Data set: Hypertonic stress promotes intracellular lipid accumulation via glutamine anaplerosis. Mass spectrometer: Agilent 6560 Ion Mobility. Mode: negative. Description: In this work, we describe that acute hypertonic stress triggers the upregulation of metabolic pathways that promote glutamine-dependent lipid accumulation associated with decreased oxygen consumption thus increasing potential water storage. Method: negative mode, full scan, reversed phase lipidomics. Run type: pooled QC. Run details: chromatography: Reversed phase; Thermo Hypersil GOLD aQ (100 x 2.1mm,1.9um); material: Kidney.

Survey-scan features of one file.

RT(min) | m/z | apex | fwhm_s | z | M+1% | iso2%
1.11 | 266.0892 | 1.0e5 | 7 | - | - | -
1.11 | 251.0785 | 9.7e4 | 7 | 1 | 14 | -
1.11 | 243.0625 | 8.5e4 | 7 | 1 | 12 | -
1.11 | 282.0842 | 8.0e4 | 6 | 1 | 12 | -
1.11 | 150.0422 | 3.5e4 | 8 | - | - | -
1.11 | 135.0309 | 3.3e4 | 9 | 1 | 10 | -
1.12 | 241.0831 | 3.0e5 | 8 | 1 | 18 | -
1.12 | 267.0767 | 9.1e4 | 8 | 1 | 17 | 5
1.14 | 180.0665 | 3.9e4 | 8 | 1 | 12 | -
1.16 | 164.0715 | 7.3e4 | 6 | 1 | 12 | -
1.17 | 203.0829 | 4.0e4 | 7 | 1 | 14 | -
1.22 | 187.0977 | 2.8e4 | 8 | - | - | -
1.24 | 228.1602 | 2.9e4 | 7 | - | - | -
1.26 | 235.1704 | 5.5e4 | 7 | 1 | 20 | -
1.26 | 297.1705 | 2.9e4 | 7 | 1 | 20 | -
1.27 | 242.1762 | 2.0e5 | 7 | 1 | 14 | -
1.32 | 353.2333 | 4.2e4 | 10 | 1 | 24 | -
1.41 | 333.2069 | 3.7e4 | 8 | 1 | 24 | -
1.41 | 374.2451 | 3.4e4 | 9 | 1 | 28 | -
1.49 | 329.0465 | 4.7e4 | 7 | 1 | 19 | 13
1.49 | 309.1707 | 3.0e4 | 7 | 1 | 20 | -
1.51 | 293.1759 | 2.2e5 | 8 | 1 | 19 | 4
1.51 | 236.1054 | 1.3e5 | 9 | 1 | 17 | -
1.51 | 221.1548 | 6.4e4 | 8 | 1 | 17 | -
1.54 | 195.1389 | 2.6e4 | 10 | 1 | 16 | -
3.35 | 265.1479 | 3.1e4 | 17 | - | - | -
3.36 | 297.1530 | 4.5e4 | 19 | 1 | 17 | -
3.71 | 522.3282 | 3.8e4 | 12 | - | - | -
3.73 | 248.9727 | 9.5e4 | 85 | - | - | -
3.78 | 311.1688 | 2.3e5 | 14 | 1 | 19 | 6
3.81 | 319.2278 | 6.1e4 | 17 | 1 | 21 | -
3.83 | 498.2630 | 6.3e4 | 15 | 1 | 29 | 7
3.84 | 772.5040 | 5.5e4 | 9 | 1 | 49 | 18
3.88 | 780.5628 | 3.6e4 | 11 | 1 | 47 | -
3.93 | 506.3370 | 2.5e7 | 17 | 1 | 47 | 8
3.93 | 460.3286 | 2.1e6 | 14 | 1 | 25 | 5
3.94 | 921.6632 | 3.6e5 | 11 | 1 | 55 | 18
3.94 | 523.3239 | 1.8e5 | 14 | 1 | 29 | 6
3.94 | 496.3047 | 8.5e4 | 17 | 1 | 28 | 39
3.94 | 967.6680 | 7.4e4 | 11 | 1 | 56 | 19
3.94 | 574.3207 | 6.6e4 | 18 | 1 | 33 | 10
3.96 | 112.9854 | 2.4e5 | 21 | 1 | 3 | -
3.98 | 512.2994 | 8.0e4 | 11 | 1 | 30 | 7
3.98 | 619.2890 | 4.1e4 | 15 | 1 | 33 | -
3.98 | 973.6340 | 2.7e4 | 10 | 1 | 62 | 21
4.06 | 999.6494 | 4.1e4 | 16 | 1 | 53 | 18
4.09 | 786.5197 | 2.7e4 | 13 | 1 | 48 | 23
4.13 | 474.2630 | 4.0e4 | 16 | 1 | 32 | -
4.14 | 612.3306 | 7.1e4 | 12 | 1 | 38 | -
4.19 | 325.1845 | 2.5e5 | 15 | 1 | 22 | 6
4.19 | 293.1792 | 4.6e4 | 10 | 1 | 16 | -
4.24 | 538.3153 | 4.3e5 | 18 | 1 | 28 | 6
4.24 | 478.2940 | 7.0e4 | 17 | 1 | 28 | -
4.24 | 595.2893 | 2.9e4 | 19 | 1 | 30 | -
4.26 | 524.2787 | 5.1e5 | 16 | 1 | 30 | -
4.26 | 135.0311 | 3.4e4 | 14 | - | - | -
4.28 | 450.2628 | 1.7e5 | 23 | 1 | 24 | -
4.29 | 588.3308 | 1.5e5 | 19 | 1 | 35 | -
4.39 | 498.3198 | 3.2e4 | 10 | 1 | 32 | -
4.39 | 520.3490 | 2.8e4 | 12 | 1 | 38 | -
4.41 | 500.2789 | 1.1e6 | 18 | 1 | 28 | 5
4.44 | 614.3461 | 5.0e4 | 21 | 1 | 38 | 11
4.46 | 564.3307 | 9.3e4 | 15 | 1 | 34 | 8
4.56 | 526.2957 | 2.3e5 | 20 | 1 | 30 | 7
4.57 | 476.2785 | 6.0e4 | 26 | 1 | 28 | -
4.59 | 621.3049 | 7.8e4 | 12 | 1 | 33 | 10
4.59 | 524.3354 | 3.0e4 | 15 | 1 | 34 | -
4.66 | 339.2001 | 1.6e5 | 15 | 1 | 22 | 7
4.71 | 483.2732 | 3.3e4 | 11 | 1 | 27 | -
4.74 | 597.3046 | 6.9e4 | 12 | 1 | 32 | 9
4.81 | 590.3462 | 8.5e4 | 12 | 1 | 33 | 8
4.86 | 522.2837 | 5.6e4 | 17 | 1 | 29 | -
4.87 | 509.2884 | 1.0e5 | 12 | 1 | 27 | -
4.91 | 616.3619 | 3.2e4 | 22 | - | - | -
4.92 | 534.3649 | 1.6e5 | 11 | 1 | 32 | 8
4.96 | 503.2972 | 5.4e4 | 22 | - | - | -
4.97 | 1061.6777 | 4.4e4 | 9 | 1 | 59 | 22
4.99 | 540.3313 | 2.5e6 | 9 | 1 | 25 | 5
4.99 | 480.3097 | 3.2e5 | 10 | 1 | 28 | 5
5.01 | 1035.6624 | 7.3e4 | 7 | 1 | 51 | 17
5.07 | 473.2828 | 1.8e5 | 9 | 1 | 32 | 7
5.09 | 489.2775 | 7.6e4 | 10 | 1 | 34 | 11
5.11 | 1068.7216 | 2.9e4 | 8 | 1 | 58 | 22
5.12 | 594.3413 | 3.0e4 | 11 | 1 | 36 | -
5.14 | 452.2787 | 3.4e5 | 10 | 1 | 26 | 4
5.14 | 1006.6853 | 3.7e4 | 16 | 1 | 53 | -
5.16 | 573.3909 | 3.3e6 | 10 | 1 | 28 | 6
5.16 | 513.3693 | 3.0e5 | 10 | 1 | 26 | 6
5.16 | 502.2940 | 1.8e5 | 22 | - | - | -
5.16 | 1101.7810 | 9.8e4 | 7 | 1 | 56 | 19
5.17 | 572.3842 | 1.9e5 | 10 | - | - | -
5.17 | 1094.7375 | 1.2e5 | 9 | 1 | 59 | 20
5.19 | 566.3471 | 2.0e6 | 11 | 1 | 29 | 6
5.19 | 506.3269 | 2.4e5 | 12 | 1 | 28 | 6
5.19 | 1087.6934 | 4.1e4 | 9 | 1 | 62 | 24
5.25 | 528.3097 | 1.8e5 | 22 | 1 | 31 | -
5.30 | 485.3384 | 8.1e5 | 9 | 1 | 27 | 4
5.30 | 484.3317 | 5.1e4 | 10 | - | - | -
5.32 | 964.6390 | 2.7e4 | 7 | 1 | 50 | 21
5.34 | 478.2949 | 1.2e6 | 10 | 1 | 26 | -
